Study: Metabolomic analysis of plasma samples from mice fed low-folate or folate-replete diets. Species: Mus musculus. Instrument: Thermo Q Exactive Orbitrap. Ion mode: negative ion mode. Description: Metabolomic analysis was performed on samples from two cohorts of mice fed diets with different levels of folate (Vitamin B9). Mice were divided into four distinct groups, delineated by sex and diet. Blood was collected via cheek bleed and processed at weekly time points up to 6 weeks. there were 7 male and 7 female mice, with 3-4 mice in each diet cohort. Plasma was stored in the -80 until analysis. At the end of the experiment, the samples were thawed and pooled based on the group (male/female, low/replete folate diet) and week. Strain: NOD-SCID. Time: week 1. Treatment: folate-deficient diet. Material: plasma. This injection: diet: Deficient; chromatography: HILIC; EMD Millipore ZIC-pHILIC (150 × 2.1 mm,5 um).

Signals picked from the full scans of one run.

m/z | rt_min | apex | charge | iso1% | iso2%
217.083 | 9.72 | 5.4e5 | 1 | 9 | 5
232.925 | 9.74 | 6.2e5 | - | - | -
104.036 | 9.76 | 4.7e6 | 1 | 4 | 1
152.060 | 9.78 | 6.9e5 | - | - | -
284.099 | 9.78 | 6.1e5 | 1 | 10 | -
104.035 | 9.80 | 5.4e6 | 1 | 3 | 1
108.043 | 9.80 | 1.3e6 | - | - | -
278.001 | 9.80 | 8.7e5 | - | - | -
166.018 | 9.80 | 5.9e5 | 1 | 9 | -
170.997 | 9.80 | 4.6e5 | 1 | 5 | 7
286.061 | 9.82 | 3.3e6 | 1 | 8 | 5
214.049 | 9.82 | 2.1e6 | 1 | 6 | -
89.025 | 9.86 | 1.1e6 | - | - | -
146.046 | 9.90 | 1.4e7 | 1 | 0 | 1
147.043 | 9.90 | 1.1e6 | 1 | 7 | -
147.049 | 9.90 | 8.4e5 | 1 | 18 | -
152.060 | 9.92 | 9.9e6 | - | - | -
128.036 | 9.92 | 2.4e6 | 1 | 6 | -
134.049 | 9.92 | 1.4e6 | - | - | -
123.902 | 9.92 | 1.0e6 | - | - | -
131.083 | 9.94 | 1.4e7 | 1 | 6 | 1
174.089 | 9.94 | 9.2e6 | 1 | 7 | 1
349.185 | 9.94 | 1.0e6 | 1 | 13 | -
371.167 | 9.96 | 8.2e5 | 1 | 14 | -
247.094 | 9.96 | 5.6e5 | 1 | 10 | -
174.041 | 9.98 | 8.5e6 | 1 | 6 | 1
196.071 | 9.98 | 7.4e5 | 1 | 7 | -
130.051 | 9.98 | 5.2e5 | - | - | -
160.062 | 10.06 | 1.6e6 | 1 | 6 | -
159.030 | 10.08 | 2.5e6 | 1 | 7 | 1
171.007 | 10.08 | 1.1e6 | - | - | -
137.041 | 10.10 | 1.0e7 | - | - | -
132.031 | 10.10 | 4.2e6 | 1 | 5 | -
172.958 | 10.18 | 2.1e6 | - | - | -
224.024 | 10.19 | 1.9e6 | 1 | 6 | 4
154.948 | 10.19 | 1.3e6 | - | - | -
173.010 | 10.19 | 5.8e5 | 1 | 7 | -
274.105 | 10.31 | 2.1e6 | 1 | 11 | 1
154.948 | 10.31 | 1.6e6 | - | - | -
172.958 | 10.33 | 3.2e6 | - | - | -
